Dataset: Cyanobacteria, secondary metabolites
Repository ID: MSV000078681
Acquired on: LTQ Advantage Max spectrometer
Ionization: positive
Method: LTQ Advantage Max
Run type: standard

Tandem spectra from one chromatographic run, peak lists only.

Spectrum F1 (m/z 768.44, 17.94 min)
Low, up to 10%:
709.4160
Mid, 10 to 30%:
705.4967
High, 30 to 70%:
704.5476; 703.0190
Top, over 70%:
703.6656

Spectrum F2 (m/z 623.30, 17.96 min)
Low, up to 10%:
577.1964; 605.2115
Mid, 10 to 30%:
478.9893; 451.1939
Top, over 70%:
497.1122

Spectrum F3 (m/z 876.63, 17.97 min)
Low, up to 10%:
754.3694; 755.5282; 781.3015; 713.6019; 792.5782; 629.4039; 780.2616; 774.7942; 729.5475
Mid, 10 to 30%:
776.4539; 832.4299; 833.4734; 585.4099
High, 30 to 70%:
858.4337; 815.5990; 859.4786; 775.4130; 758.4706; 584.3876
Top, over 70%:
757.3992; 814.5406

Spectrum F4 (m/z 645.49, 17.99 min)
Low, up to 10%:
503.2741; 599.2260
Mid, 10 to 30%:
502.2106; 547.1316
Top, over 70%:
546.1006

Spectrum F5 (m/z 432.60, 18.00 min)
Low, up to 10%:
414.2050; 404.2645; 383.0089
Mid, 10 to 30%:
363.2737; 402.2318
Top, over 70%:
362.2377

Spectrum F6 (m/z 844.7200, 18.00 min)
Low, up to 10%:
812.2742; 774.7719; 827.4186; 697.4152; 526.4310; 705.6311; 801.6345; 807.4005; 710.4293; 809.4355; 660.5834; 808.5259; 826.7329; 646.3958; 619.2925; 469.5062; 798.1632
Mid, 10 to 30%:
754.8893; 696.5665; 772.5009; 756.6531; 769.2565; 686.6599; 727.8027
High, 30 to 70%:
755.6227; 759.6921
Top, over 70%:
758.5101; 773.4015

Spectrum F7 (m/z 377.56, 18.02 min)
Low, up to 10%:
321.2944; 299.8655; 319.2555; 367.7787; 277.2686
Mid, 10 to 30%:
346.1914; 251.1263; 317.1182
Top, over 70%:
359.4053; 345.2630

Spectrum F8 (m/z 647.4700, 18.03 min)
Low, up to 10%:
505.2809; 503.3268; 601.2862
Mid, 10 to 30%:
504.1994; 549.1334; 547.3600
Top, over 70%:
548.1475

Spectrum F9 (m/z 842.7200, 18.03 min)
Low, up to 10%:
721.5924; 740.7107; 747.4758; 805.5320; 824.3168; 806.2848; 705.6109; 615.8613; 755.0699; 516.5294; 596.3633; 807.6023; 613.9819; 753.1581; 610.2966; 592.0275; 502.2700; 804.5931
Mid, 10 to 30%:
726.5378; 768.5549; 815.3378; 645.5063; 825.3381; 659.5675
Top, over 70%:
772.5818; 754.4214

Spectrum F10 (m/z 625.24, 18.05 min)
Low, up to 10%:
479.0714; 579.2299; 451.1977; 607.1379; 311.1617; 357.1581; 312.1680; 358.2017
Mid, 10 to 30%:
480.1127; 452.1655; 453.1711; 481.0964; 578.3616; 606.0471
High, 30 to 70%:
497.3409
Top, over 70%:
498.2084; 499.1199

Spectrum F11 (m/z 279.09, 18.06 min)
Low, up to 10%:
225.1656; 243.2880; 219.0835; 251.2159; 238.0078; 235.2982
Mid, 10 to 30%:
137.1404; 261.1318
High, 30 to 70%:
149.0040
Top, over 70%:
204.9991

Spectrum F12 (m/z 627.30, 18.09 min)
Low, up to 10%:
454.1383; 581.2832; 481.1753; 609.1244; 453.1736
Mid, 10 to 30%:
483.1317; 499.3716; 482.2458; 455.2132
High, 30 to 70%:
500.3274
Top, over 70%:
501.1559
